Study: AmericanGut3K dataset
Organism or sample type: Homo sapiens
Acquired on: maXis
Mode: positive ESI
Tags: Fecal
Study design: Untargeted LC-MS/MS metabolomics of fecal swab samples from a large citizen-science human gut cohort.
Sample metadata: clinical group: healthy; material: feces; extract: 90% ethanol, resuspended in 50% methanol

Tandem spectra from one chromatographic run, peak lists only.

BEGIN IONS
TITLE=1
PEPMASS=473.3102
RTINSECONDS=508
417.2506 100
361.1918 82
249.0673 58
471.3317 55
418.2616 43
362.2014 39
305.1264 28
98.9830 17
306.1313 16
173.0364 15
250.0685 13
175.1302 11
135.1256 10
229.0991 10
END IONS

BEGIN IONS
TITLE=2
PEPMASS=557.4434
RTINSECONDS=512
557.4382 100
555.3873 95
117.0897 9
175.1319 8
115.1114 5
144.0985 4
99.0796 3
117.0545 3
115.0713 3
233.1800 3
554.4075 2
86.0583 2
234.1716 2
END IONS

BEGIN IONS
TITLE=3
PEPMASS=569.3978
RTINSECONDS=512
569.4049 100
81.0289 23
117.0884 18
175.1295 18
566.5613 15
227.1944 14
173.1553 12
214.1540 11
566.0432 10
115.1094 10
82.0671 8
147.1001 8
310.3113 8
567.4402 8
END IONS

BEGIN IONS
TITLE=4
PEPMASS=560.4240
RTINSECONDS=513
557.4380 100
558.4418 40
117.0911 25
175.1323 12
233.1764 9
234.1775 7
115.1117 6
86.0581 6
541.4548 6
115.0742 5
291.2151 4
176.1494 4
336.2371 4
375.2488 4
END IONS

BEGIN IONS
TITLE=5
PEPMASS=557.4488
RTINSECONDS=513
557.4406 100
555.3881 60
117.0918 9
175.1325 8
115.1128 4
173.1522 4
186.1448 4
143.0811 3
174.1402 3
387.2033 3
102.0785 3
372.0981 3
554.4252 3
555.8372 3
END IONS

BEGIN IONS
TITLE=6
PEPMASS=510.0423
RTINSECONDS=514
117.0885 100
175.1304 75
362.0649 31
133.0848 27
142.0240 25
227.2038 23
149.1344 20
253.2604 20
508.2379 20
414.8971 19
508.3540 19
495.0148 18
108.0860 18
256.2643 17
END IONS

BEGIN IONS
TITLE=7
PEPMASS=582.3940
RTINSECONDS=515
582.3996 100
311.2905 35
133.0849 30
373.9587 21
562.4848 15
240.8961 14
227.1954 13
308.9370 13
239.8227 12
580.4652 12
571.4131 11
186.1185 10
157.1283 10
90.0621 9
END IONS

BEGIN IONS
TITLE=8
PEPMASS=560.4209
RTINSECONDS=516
557.4426 100
117.0896 29
233.1735 28
558.4404 28
115.1108 22
86.0581 22
175.1302 20
118.0952 17
87.0440 16
144.1094 16
283.2887 15
558.3274 15
557.3685 14
311.3146 12
END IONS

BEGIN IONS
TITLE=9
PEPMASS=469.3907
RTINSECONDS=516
469.3867 100
466.5277 33
467.3499 31
467.3105 10
333.0939 9
466.2871 9
467.4935 9
133.0815 8
299.2627 8
284.8044 7
167.8655 7
432.2726 6
149.1273 6
408.2388 6
END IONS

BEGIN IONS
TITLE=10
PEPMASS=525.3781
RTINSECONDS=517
525.3740 100
523.4294 16
227.2023 14
268.1766 11
522.6076 11
523.5314 11
212.1039 10
101.0584 10
380.2554 10
199.1608 9
406.3353 9
81.0318 8
89.0599 7
121.1042 7
END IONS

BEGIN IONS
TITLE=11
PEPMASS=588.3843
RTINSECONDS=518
227.2015 100
588.3887 49
585.4256 18
586.0502 14
87.0449 12
558.0147 11
177.1107 11
228.2052 10
585.9078 10
199.1679 6
586.4428 6
586.3922 6
133.0821 5
349.9580 5
END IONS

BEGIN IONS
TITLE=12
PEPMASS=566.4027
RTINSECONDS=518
227.2012 100
228.2027 24
310.3062 22
282.2814 17
311.2908 10
175.1308 8
447.2923 7
309.2743 6
266.8149 6
283.2877 6
174.1501 6
161.1337 5
233.1718 5
359.2721 5
END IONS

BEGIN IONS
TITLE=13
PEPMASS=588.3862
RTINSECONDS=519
227.2009 100
588.3889 70
228.2042 20
117.0900 18
89.0586 13
586.0465 13
586.4167 12
585.4247 11
558.0160 10
585.9062 10
115.1139 9
233.1769 8
311.2832 7
87.0422 7
END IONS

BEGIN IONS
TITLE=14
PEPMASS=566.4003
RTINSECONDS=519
227.2003 100
310.3089 27
133.0838 15
228.2059 13
131.0693 11
87.0426 9
298.2800 8
117.0877 8
309.3233 7
83.0865 7
245.0563 7
299.3056 6
177.1118 5
366.2602 5
END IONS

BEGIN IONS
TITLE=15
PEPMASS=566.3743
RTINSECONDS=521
566.3721 100
227.2003 71
282.2788 16
228.2063 13
310.3085 12
133.0856 10
563.3718 6
284.2982 6
89.0575 5
564.3943 5
221.0316 4
564.4694 4
309.3322 4
255.2299 4
END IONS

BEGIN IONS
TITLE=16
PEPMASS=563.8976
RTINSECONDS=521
227.2016 100
310.3142 28
561.3193 21
228.2047 18
562.3315 15
282.2802 11
561.3837 11
562.3734 8
283.2655 8
563.9022 7
183.1718 7
279.2032 6
95.0835 6
100.0819 6
END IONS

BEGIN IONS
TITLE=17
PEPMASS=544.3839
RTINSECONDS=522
227.1993 100
228.1986 20
87.0424 14
117.0913 13
150.9539 13
311.2884 13
541.3807 12
296.2399 12
89.0572 11
541.4935 11
542.3643 11
322.0621 10
177.1107 9
178.1107 9
END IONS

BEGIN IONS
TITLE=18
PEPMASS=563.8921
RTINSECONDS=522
227.1998 100
228.2026 35
282.2820 32
561.3191 32
562.3200 24
563.9005 20
133.0841 17
562.3664 16
117.0906 12
283.2554 12
102.9671 12
118.0981 11
464.3011 11
311.2921 11
END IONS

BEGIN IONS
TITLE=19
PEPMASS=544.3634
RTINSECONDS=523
227.2012 100
544.3577 81
199.1683 15
229.2037 11
228.1872 11
89.0610 10
83.0480 7
210.0977 7
175.1257 7
541.3829 7
526.3573 6
215.1433 6
302.0788 6
307.2578 6
END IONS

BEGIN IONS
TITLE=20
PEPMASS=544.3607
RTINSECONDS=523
544.3641 100
227.2006 71
233.1739 13
228.2000 12
541.3755 8
186.1172 7
525.3499 5
199.1713 5
443.2710 5
542.3600 5
86.1044 5
377.8135 5
89.0582 4
215.1431 4
END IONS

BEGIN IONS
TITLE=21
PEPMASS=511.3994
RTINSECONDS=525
511.4002 100
227.2005 24
508.5465 17
508.3171 12
87.0797 11
171.8100 10
509.5536 10
131.0859 9
117.0893 9
151.1268 8
175.1341 8
492.5040 8
376.3321 7
309.0689 7
END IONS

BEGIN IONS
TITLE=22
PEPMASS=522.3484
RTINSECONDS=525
227.2015 100
522.3481 91
228.2086 25
255.2317 25
199.1646 24
133.0903 15
344.3332 11
155.0116 11
175.0984 10
134.0906 9
209.2468 9
201.1071 8
190.8962 8
519.3436 8
END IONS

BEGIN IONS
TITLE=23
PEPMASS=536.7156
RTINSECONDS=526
282.2794 100
227.1982 48
283.2752 27
175.1340 27
340.3328 21
244.1613 20
299.3085 18
198.9075 16
339.3261 16
87.0419 14
225.0431 14
233.1711 14
137.1061 13
233.1885 12
END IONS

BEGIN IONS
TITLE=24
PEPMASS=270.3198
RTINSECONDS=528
235.1676 100
229.9653 82
211.1145 74
125.1360 68
225.0768 62
END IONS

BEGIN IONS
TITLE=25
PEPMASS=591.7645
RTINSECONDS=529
310.3099 100
117.0898 34
311.3088 27
173.1521 26
175.1333 23
115.1065 17
327.3347 14
309.3259 13
87.0430 12
328.3399 11
160.1101 11
573.4092 11
189.1336 9
589.3455 9
END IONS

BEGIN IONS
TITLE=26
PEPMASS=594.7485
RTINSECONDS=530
310.3117 100
117.0528 35
311.3154 28
327.3376 28
233.1736 22
591.3713 21
309.3296 18
86.0602 18
117.0893 17
99.0803 17
171.1348 16
182.1346 12
87.0487 11
255.2323 11
END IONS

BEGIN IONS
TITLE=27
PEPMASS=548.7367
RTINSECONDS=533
175.1322 100
117.0905 92
233.1803 43
146.1113 31
204.1537 29
99.0824 21
508.5382 17
98.9837 16
311.2971 16
153.9852 10
173.1180 10
313.3262 9
435.3597 9
545.3588 9
END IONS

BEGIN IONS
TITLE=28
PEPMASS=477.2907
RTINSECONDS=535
98.9836 100
116.9936 21
435.3645 21
436.3588 13
267.1687 12
253.0409 9
365.1666 6
78.9116 5
421.1985 4
435.9932 4
462.2276 3
475.2936 3
309.1063 3
249.2560 3
END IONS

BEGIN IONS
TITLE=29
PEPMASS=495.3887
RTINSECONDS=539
98.9827 100
435.3540 20
267.1741 18
457.3392 8
436.3405 7
89.0574 6
113.1333 6
284.1776 5
87.0430 5
152.1533 5
255.1598 5
268.1755 5
493.2397 5
100.9863 5
END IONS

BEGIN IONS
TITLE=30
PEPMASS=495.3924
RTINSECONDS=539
98.9831 100
116.9906 16
435.3631 13
457.3447 12
85.1004 9
267.1748 6
436.3623 6
268.1712 5
206.1163 4
215.1305 4
226.2520 4
362.0469 4
205.0435 4
158.9852 4
END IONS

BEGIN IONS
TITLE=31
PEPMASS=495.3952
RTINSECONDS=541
98.9835 100
267.1696 26
457.3456 16
435.3594 14
89.0628 7
87.0432 7
493.5483 5
334.7698 5
436.3638 5
431.7441 5
495.3960 5
450.5089 5
116.9933 4
387.2480 4
END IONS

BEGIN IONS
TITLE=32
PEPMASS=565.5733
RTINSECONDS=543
565.5658 100
310.3103 90
282.2772 71
117.0909 31
327.3391 24
299.3082 23
233.1798 19
283.2852 18
311.3132 11
255.2317 10
309.3133 10
310.2727 9
186.0582 8
467.3074 8
END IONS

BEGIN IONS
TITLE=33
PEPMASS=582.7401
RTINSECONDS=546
580.3860 100
227.2004 52
580.8904 49
282.2827 30
117.0871 29
255.2315 29
580.2473 26
89.0579 19
324.2903 19
87.0439 18
281.2941 16
558.0198 16
580.5381 16
256.2343 15
END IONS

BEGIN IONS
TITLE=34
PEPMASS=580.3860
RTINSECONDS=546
580.3911 100
227.2009 68
282.2827 51
255.2264 48
117.0907 37
175.1340 29
177.1088 23
310.3082 23
560.4940 23
213.1484 22
324.2930 22
536.5326 22
186.1254 20
233.1772 20
END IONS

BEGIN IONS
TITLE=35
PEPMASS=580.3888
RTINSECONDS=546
580.3873 100
282.2791 23
255.2319 19
175.1314 12
324.2881 11
244.1635 11
87.0402 9
186.1205 9
247.8319 9
173.1169 8
577.8928 8
227.1985 7
256.2331 7
577.4773 7
END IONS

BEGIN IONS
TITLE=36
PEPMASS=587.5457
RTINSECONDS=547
587.5536 100
558.0228 35
586.0456 30
227.2013 22
87.0426 16
255.2160 13
117.0876 13
585.4704 12
140.0791 11
253.1927 11
233.1820 10
585.4051 10
345.2365 9
419.9640 9
END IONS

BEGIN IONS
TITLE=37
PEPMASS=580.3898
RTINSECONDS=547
580.3892 100
227.2000 25
255.2326 19
233.1700 13
117.0892 13
256.2368 11
175.1309 9
244.1635 8
186.1246 7
371.2472 7
559.4726 7
282.2664 6
296.2622 6
313.1512 6
END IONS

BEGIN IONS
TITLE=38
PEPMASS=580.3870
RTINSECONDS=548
580.3904 100
117.0918 24
133.0818 13
157.1200 13
282.2816 9
313.2813 9
309.3301 8
280.2685 8
283.2615 8
577.8856 8
255.2380 8
310.3222 7
153.0894 7
327.3352 7
END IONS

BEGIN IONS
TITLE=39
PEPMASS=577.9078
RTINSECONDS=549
117.0891 100
175.1343 38
575.4074 37
575.3765 36
576.4048 26
215.1476 25
233.1699 25
81.0316 24
310.3079 19
126.0606 18
115.0779 18
282.2791 17
227.1978 15
389.2375 15
END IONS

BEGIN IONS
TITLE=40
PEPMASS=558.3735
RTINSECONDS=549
124.0859 100
558.3743 86
255.2306 58
227.1966 45
125.0900 27
256.2359 26
556.4528 21
335.1413 20
503.3199 15
139.0618 14
199.1152 14
459.2917 13
511.3477 13
556.5333 13
END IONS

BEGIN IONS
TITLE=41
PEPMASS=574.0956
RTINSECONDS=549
117.0893 100
175.1327 86
572.0293 46
291.2120 30
186.1225 29
108.0837 22
233.1640 17
571.4287 17
429.2883 16
216.1540 15
81.0300 14
118.0971 14
390.2514 13
204.1516 12
END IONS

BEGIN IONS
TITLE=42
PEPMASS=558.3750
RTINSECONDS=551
558.3731 100
124.0862 66
87.0382 22
261.1674 14
556.4115 14
515.3241 13
255.2378 12
349.3432 10
178.1156 10
390.0733 10
555.3861 10
477.0488 9
130.0981 9
99.0816 9
END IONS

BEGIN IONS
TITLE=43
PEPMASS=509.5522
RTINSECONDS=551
509.5494 100
256.2656 14
257.2674 9
284.2950 9
89.0592 8
227.1966 6
281.3056 6
506.7998 6
215.1592 5
507.5357 5
117.0891 5
266.1752 5
98.9866 5
493.3448 4
END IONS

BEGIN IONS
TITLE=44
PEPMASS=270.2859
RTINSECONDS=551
156.0077 100
157.0229 87
138.0955 80
102.0692 57
128.0606 55
268.7714 43
END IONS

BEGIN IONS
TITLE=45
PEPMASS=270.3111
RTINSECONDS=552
270.3146 100
200.0706 7
191.1453 6
267.8282 5
135.1163 5
97.0957 4
END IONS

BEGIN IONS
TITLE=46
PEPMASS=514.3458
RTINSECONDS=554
176.9631 100
255.2266 84
511.5452 81
423.4974 73
89.0568 59
256.2619 52
127.0982 46
283.2669 38
227.1842 37
295.0646 37
435.3664 37
117.0894 33
176.1461 33
431.3481 33
END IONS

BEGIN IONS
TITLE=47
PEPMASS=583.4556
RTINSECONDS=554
581.4380 100
117.0893 30
583.4567 30
413.9724 17
302.2079 16
137.0997 15
291.2261 13
255.2234 13
580.5309 13
558.0154 12
118.0934 12
581.4841 12
280.2647 11
97.0647 10
END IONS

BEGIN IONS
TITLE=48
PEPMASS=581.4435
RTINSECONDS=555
581.4423 100
579.5501 22
364.2533 14
579.3915 12
579.3254 11
310.3072 11
313.2880 11
187.1304 11
579.2531 10
118.0983 10
108.0858 9
168.0415 9
377.2801 9
513.8559 8
END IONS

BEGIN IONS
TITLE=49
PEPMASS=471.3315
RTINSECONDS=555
471.3267 100
185.1555 11
299.2563 8
87.0436 7
435.3571 6
98.9832 6
291.2162 6
379.3122 6
450.8061 5
363.1850 4
282.1699 4
171.1136 4
469.3529 4
END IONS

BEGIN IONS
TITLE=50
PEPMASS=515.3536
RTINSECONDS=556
515.3512 100
255.2297 12
512.5099 10
513.4631 9
256.2659 9
345.1506 9
176.9567 8
100.9896 7
469.3161 7
292.0356 7
435.3553 7
181.9411 6
193.1954 6
89.0574 6
END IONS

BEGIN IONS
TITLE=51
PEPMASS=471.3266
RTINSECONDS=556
471.3271 100
427.2041 12
227.2045 10
326.2980 7
97.0303 7
98.9749 7
205.1036 7
267.1751 6
203.1106 6
307.1231 6
185.0979 5
469.3144 5
185.1487 4
111.1188 4
END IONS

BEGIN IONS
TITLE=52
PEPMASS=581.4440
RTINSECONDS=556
581.4354 100
579.5444 37
579.2480 27
561.5216 18
240.8958 14
579.3730 14
563.0613 12
233.1730 11
506.3474 11
267.1684 11
87.0433 10
170.9732 10
86.9920 9
284.7796 9
END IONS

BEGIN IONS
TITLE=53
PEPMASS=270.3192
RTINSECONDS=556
270.3162 100
172.2054 10
113.1339 7
201.2041 7
209.1882 6
97.1013 6
228.2325 6
END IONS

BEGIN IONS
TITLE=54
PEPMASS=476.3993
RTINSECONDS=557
98.9832 100
435.3569 20
267.1714 12
436.3616 9
431.3521 9
419.2370 5
307.1100 4
432.3656 4
152.1494 3
473.3255 3
363.0328 3
162.9067 3
113.1295 3
268.1732 3
END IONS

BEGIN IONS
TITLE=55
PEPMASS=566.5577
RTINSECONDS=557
310.3094 100
282.2785 87
327.3370 21
281.2952 21
299.3044 19
311.3139 18
309.3258 16
283.2813 16
300.3049 6
328.3426 4
284.2896 3
312.3142 2
END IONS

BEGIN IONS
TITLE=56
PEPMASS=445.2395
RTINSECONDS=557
445.2416 100
443.3026 68
399.2369 37
187.1462 12
353.2251 11
111.1152 10
354.2270 9
236.0490 9
147.0537 8
400.2211 8
360.0219 7
443.2602 7
427.3526 7
203.1043 6
END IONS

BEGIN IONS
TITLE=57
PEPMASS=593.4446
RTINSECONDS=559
117.0897 100
186.1252 56
310.3105 53
175.1321 39
233.1767 35
215.1432 27
309.3265 26
302.2026 22
590.0724 21
99.0784 18
591.3694 18
81.0298 17
87.0428 15
244.1619 14
END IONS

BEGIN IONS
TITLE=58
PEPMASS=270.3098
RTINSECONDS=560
183.1707 100
215.1899 100
111.0487 85
137.0978 61
END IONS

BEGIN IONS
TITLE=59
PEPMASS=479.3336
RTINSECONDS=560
98.9835 100
116.9934 24
87.0436 16
267.1739 15
435.3621 8
283.2685 6
99.1146 6
197.1100 5
255.2212 5
461.0773 5
85.0998 5
432.3493 5
421.2298 4
80.9730 4
END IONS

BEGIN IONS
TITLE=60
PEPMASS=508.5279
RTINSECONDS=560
284.2943 100
256.2616 66
312.3275 46
505.3465 45
283.2655 43
311.2926 40
87.0432 39
282.2899 38
506.5760 38
97.1037 34
215.1698 34
311.1812 34
449.3326 33
157.1214 32
END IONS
